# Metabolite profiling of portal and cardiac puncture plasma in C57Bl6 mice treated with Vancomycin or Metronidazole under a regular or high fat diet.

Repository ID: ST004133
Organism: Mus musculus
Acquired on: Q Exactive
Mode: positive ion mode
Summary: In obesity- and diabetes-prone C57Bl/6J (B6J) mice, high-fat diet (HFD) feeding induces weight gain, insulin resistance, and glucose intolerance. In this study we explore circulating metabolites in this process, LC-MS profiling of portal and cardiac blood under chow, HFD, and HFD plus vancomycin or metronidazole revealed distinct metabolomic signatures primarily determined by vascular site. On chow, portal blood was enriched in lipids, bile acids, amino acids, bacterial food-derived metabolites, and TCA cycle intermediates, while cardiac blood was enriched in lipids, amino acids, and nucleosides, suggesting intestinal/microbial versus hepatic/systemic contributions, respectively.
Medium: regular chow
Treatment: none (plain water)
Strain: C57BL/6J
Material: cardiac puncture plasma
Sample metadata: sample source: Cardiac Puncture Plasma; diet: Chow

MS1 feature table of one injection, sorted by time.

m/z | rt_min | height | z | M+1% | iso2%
635.372 | 7.43 | 3.2e5 | - | - | -
101.003 | 7.43 | 3.0e5 | - | - | -
698.427 | 7.43 | 1.8e5 | - | - | -
305.155 | 7.43 | 1.8e5 | - | - | -
226.941 | 7.44 | 2.3e6 | - | - | -
92.980 | 7.44 | 6.1e5 | - | - | -
199.989 | 7.44 | 2.7e5 | - | - | -
157.083 | 7.44 | 1.9e5 | - | - | -
277.096 | 7.44 | 1.9e5 | - | - | -
146.091 | 7.45 | 7.3e5 | - | - | -
630.442 | 7.45 | 4.7e5 | 1 | 37 | -
299.104 | 7.47 | 7.9e5 | 1 | 15 | -
321.085 | 7.47 | 3.1e5 | - | - | -
608.461 | 7.47 | 2.7e5 | 1 | 34 | -
145.107 | 7.47 | 8.0e5 | - | - | -
343.067 | 7.47 | 2.5e5 | - | - | -
261.129 | 7.48 | 2.9e5 | - | - | -
173.077 | 7.48 | 8.3e5 | - | - | -
217.103 | 7.48 | 6.0e5 | - | - | -
145.108 | 7.48 | 1.1e6 | 1 | 8 | -
780.543 | 7.48 | 1.9e5 | - | - | -
104.106 | 7.49 | 2.1e6 | - | - | -
162.049 | 7.49 | 2.1e6 | - | - | -
628.426 | 7.49 | 2.2e5 | 1 | 47 | -
72.080 | 7.49 | 1.1e6 | - | - | -
191.080 | 7.50 | 1.9e5 | - | - | -
606.445 | 7.50 | 2.3e5 | 1 | 40 | -
146.979 | 7.50 | 2.2e5 | - | - | -
178.992 | 7.51 | 2.4e5 | - | - | -
80.130 | 7.51 | 7.6e5 | - | - | -
569.971 | 7.51 | 2.0e5 | - | - | -
433.997 | 7.52 | 5.5e5 | 1 | 10 | -
366.010 | 7.52 | 5.3e5 | 1 | 12 | -
501.984 | 7.52 | 3.8e5 | 1 | 12 | -
261.143 | 7.52 | 6.6e5 | 1 | 14 | -
142.085 | 7.52 | 3.1e5 | - | - | -
379.246 | 7.52 | 3.0e5 | 2 | 40 | -
437.083 | 7.52 | 2.8e5 | 1 | 8 | -
423.734 | 7.52 | 2.3e5 | - | - | -
573.056 | 7.52 | 1.9e5 | - | - | -
295.126 | 7.52 | 1.8e5 | 1 | 21 | -
230.036 | 7.53 | 1.6e6 | - | - | -
369.096 | 7.53 | 1.4e6 | 1 | 11 | -
602.412 | 7.53 | 5.9e5 | 1 | 32 | -
505.070 | 7.53 | 2.8e5 | - | - | -
283.124 | 7.53 | 2.5e5 | 1 | 9 | -
421.256 | 7.53 | 1.1e6 | 2 | 38 | -
580.430 | 7.53 | 1.0e6 | 1 | 35 | 8
222.147 | 7.53 | 4.3e5 | 1 | 13 | -
440.169 | 7.53 | 2.6e5 | 1 | 26 | -
119.089 | 7.54 | 2.7e6 | 1 | 2 | -
141.065 | 7.54 | 1.4e6 | 1 | 10 | -
301.109 | 7.54 | 9.2e5 | 1 | 13 | -
123.055 | 7.54 | 2.0e5 | - | - | -
178.023 | 7.54 | 1.8e5 | - | - | -
309.159 | 7.54 | 4.7e5 | 1 | 13 | -
758.562 | 7.54 | 3.5e5 | 1 | 55 | -
81.017 | 7.54 | 2.7e5 | - | - | -
130.086 | 7.55 | 1.1e6 | 1 | 8 | -
377.146 | 7.55 | 5.6e5 | 1 | 13 | -
448.219 | 7.55 | 2.2e5 | 1 | 20 | -
786.593 | 7.55 | 2.1e5 | - | - | -
174.123 | 7.55 | 1.9e5 | - | - | -
125.129 | 7.55 | 5.5e5 | - | - | -
238.086 | 7.55 | 4.8e5 | - | - | -
572.366 | 7.55 | 4.3e5 | 1 | 34 | -
306.073 | 7.56 | 8.1e5 | - | - | -
550.384 | 7.56 | 4.8e5 | 1 | 37 | -
171.103 | 7.56 | 2.8e5 | 1 | 15 | -
143.153 | 7.56 | 3.3e5 | - | - | -
148.096 | 7.58 | 9.5e5 | 1 | 8 | -
118.122 | 7.58 | 1.3e6 | 1 | 8 | -
578.414 | 7.58 | 3.4e5 | 1 | 37 | -
173.200 | 7.58 | 2.3e5 | 1 | 18 | -
402.169 | 7.59 | 7.9e5 | 1 | 16 | -
658.304 | 7.59 | 7.0e5 | 1 | 39 | 11
140.999 | 7.59 | 2.9e5 | - | - | -
380.188 | 7.59 | 2.6e6 | 1 | 17 | -
195.122 | 7.59 | 4.3e5 | - | - | -
470.157 | 7.59 | 3.1e5 | 1 | 22 | -
260.184 | 7.61 | 1.1e6 | 1 | 16 | -
126.054 | 7.61 | 1.7e5 | - | - | -
571.356 | 7.61 | 3.6e5 | - | - | -
132.101 | 7.62 | 1.5e6 | 1 | 10 | -
548.369 | 7.62 | 6.1e5 | 1 | 33 | -
245.074 | 7.62 | 4.9e5 | - | - | -
173.020 | 7.62 | 3.5e5 | - | - | -
614.335 | 7.62 | 3.4e5 | 1 | 42 | -
130.122 | 7.62 | 2.9e5 | - | - | -
400.107 | 7.62 | 2.2e5 | - | - | -
195.002 | 7.62 | 1.8e5 | - | - | -
574.380 | 7.62 | 8.4e5 | 1 | 27 | -
151.096 | 7.62 | 2.8e5 | - | - | -
144.981 | 7.63 | 3.4e5 | - | - | -
162.075 | 7.63 | 1.4e6 | - | - | -
142.947 | 7.63 | 1.1e6 | - | - | -
164.929 | 7.63 | 7.7e5 | - | - | -
232.916 | 7.63 | 1.9e5 | - | - | -
634.304 | 7.64 | 3.9e5 | - | - | -
612.319 | 7.64 | 3.1e5 | 1 | 38 | -
139.122 | 7.64 | 2.1e5 | - | - | -
162.075 | 7.65 | 1.9e6 | 1 | 7 | -
572.366 | 7.65 | 3.2e5 | - | - | -
144.065 | 7.65 | 2.5e5 | 1 | 6 | -
396.161 | 7.65 | 1.7e5 | 1 | 13 | -
128.106 | 7.65 | 2.4e5 | - | - | -
590.354 | 7.65 | 2.3e5 | 1 | 36 | 17
401.259 | 7.65 | 1.8e5 | - | - | -
242.924 | 7.66 | 8.0e5 | - | - | -
106.950 | 7.66 | 5.6e5 | - | - | -
180.903 | 7.66 | 4.8e5 | - | - | -
550.384 | 7.66 | 2.1e6 | 1 | 30 | -
538.384 | 7.66 | 1.7e6 | 1 | 31 | 5
158.921 | 7.66 | 5.4e5 | - | - | -
443.269 | 7.66 | 4.3e5 | 2 | 41 | -
628.293 | 7.66 | 3.5e5 | 1 | 25 | -
174.937 | 7.66 | 2.6e5 | - | - | -
650.278 | 7.66 | 2.0e5 | 1 | 35 | -
189.051 | 7.67 | 3.2e5 | - | - | -
510.352 | 7.67 | 2.4e5 | 1 | 37 | -
258.897 | 7.67 | 1.5e6 | 1 | 5 | 17
196.877 | 7.67 | 8.8e5 | - | - | -
106.950 | 7.67 | 6.8e5 | - | - | -
588.339 | 7.67 | 6.6e5 | 1 | 31 | -
480.342 | 7.67 | 2.3e5 | 1 | 35 | -
576.338 | 7.67 | 6.1e5 | 1 | 33 | -
644.268 | 7.67 | 4.7e5 | 1 | 36 | -
342.858 | 7.67 | 3.5e5 | - | - | -
280.837 | 7.68 | 2.5e5 | - | - | -
176.893 | 7.68 | 2.0e5 | - | - | -
174.895 | 7.68 | 1.4e6 | - | - | -
123.927 | 7.68 | 4.9e5 | - | - | -
426.819 | 7.68 | 3.9e5 | - | - | -
233.077 | 7.68 | 3.8e5 | - | - | -
453.734 | 7.68 | 2.7e5 | 2 | 46 | -
594.740 | 7.68 | 2.0e5 | - | - | -
580.276 | 7.69 | 4.9e5 | 1 | 33 | -
214.849 | 7.69 | 3.9e5 | - | - | -
510.780 | 7.69 | 3.2e5 | - | - | -
212.850 | 7.69 | 1.7e6 | - | - | -
358.832 | 7.69 | 1.4e6 | 1 | 6 | 28
528.753 | 7.69 | 5.1e5 | - | - | -
444.791 | 7.69 | 4.7e5 | - | - | -
296.811 | 7.69 | 3.9e5 | - | - | -
464.199 | 7.69 | 2.9e5 | 2 | 67 | -
609.291 | 7.69 | 2.2e5 | - | - | -
277.103 | 7.69 | 2.2e5 | - | - | -
166.950 | 7.69 | 1.9e5 | - | - | -
252.044 | 7.70 | 8.4e5 | - | - | -
380.771 | 7.70 | 3.1e5 | - | - | -
794.608 | 7.70 | 2.1e5 | - | - | -
626.687 | 7.70 | 6.2e5 | - | - | -
694.674 | 7.70 | 3.4e5 | - | - | -
546.724 | 7.70 | 3.0e5 | - | - | -
696.672 | 7.70 | 2.3e5 | - | - | -
542.728 | 7.71 | 2.3e6 | 1 | 8 | 50
374.806 | 7.71 | 1.9e6 | 1 | 7 | 38
294.841 | 7.71 | 6.0e5 | - | - | -
610.713 | 7.71 | 4.7e5 | - | - | -
192.909 | 7.71 | 4.2e5 | - | - | -
710.647 | 7.71 | 4.1e5 | - | - | -
778.634 | 7.71 | 2.3e5 | - | - | -
442.793 | 7.71 | 1.4e6 | - | - | -
526.754 | 7.71 | 1.1e6 | 1 | 9 | -
690.250 | 7.71 | 8.7e5 | 1 | 38 | 22
726.212 | 7.71 | 6.7e5 | - | - | -
774.211 | 7.71 | 3.9e5 | 1 | 22 | -
628.686 | 7.71 | 3.7e5 | - | - | -
79.989 | 7.71 | 3.5e5 | - | - | -
712.646 | 7.71 | 3.0e5 | - | - | -
612.711 | 7.71 | 2.3e5 | - | - | -
462.763 | 7.71 | 2.3e5 | - | - | -
102.054 | 7.71 | 1.9e5 | - | - | -
642.252 | 7.71 | 2.2e6 | - | - | -
120.065 | 7.71 | 1.6e6 | - | - | -
647.287 | 7.71 | 1.3e6 | 1 | 50 | 17
86.096 | 7.71 | 1.1e6 | - | - | -
210.881 | 7.71 | 3.5e5 | - | - | -
126.920 | 7.71 | 3.3e5 | - | - | -
644.249 | 7.71 | 2.6e5 | 1 | 40 | -
730.244 | 7.72 | 1.2e6 | 1 | 36 | -
560.290 | 7.72 | 9.5e5 | 1 | 34 | -
727.215 | 7.72 | 2.1e5 | - | - | -
643.255 | 7.73 | 7.4e5 | - | - | -
548.369 | 7.73 | 6.1e5 | 1 | 40 | -
130.122 | 7.73 | 3.5e5 | - | - | -
710.238 | 7.73 | 2.2e5 | - | - | -
666.252 | 7.73 | 8.7e5 | 1 | 32 | -
586.324 | 7.73 | 4.4e5 | - | - | -
732.243 | 7.73 | 3.4e5 | - | - | -
798.229 | 7.73 | 1.8e5 | - | - | -
86.096 | 7.74 | 1.6e6 | - | - | -
618.252 | 7.74 | 9.0e5 | 1 | 37 | 15
630.309 | 7.74 | 8.8e5 | 1 | 31 | 13
363.897 | 7.74 | 5.5e5 | - | - | -
714.269 | 7.74 | 4.6e5 | 1 | 31 | 35
702.212 | 7.74 | 3.0e5 | - | - | -
447.858 | 7.74 | 2.1e5 | - | - | -
279.937 | 7.74 | 8.2e5 | - | - | -
131.090 | 7.74 | 2.4e5 | - | - | -
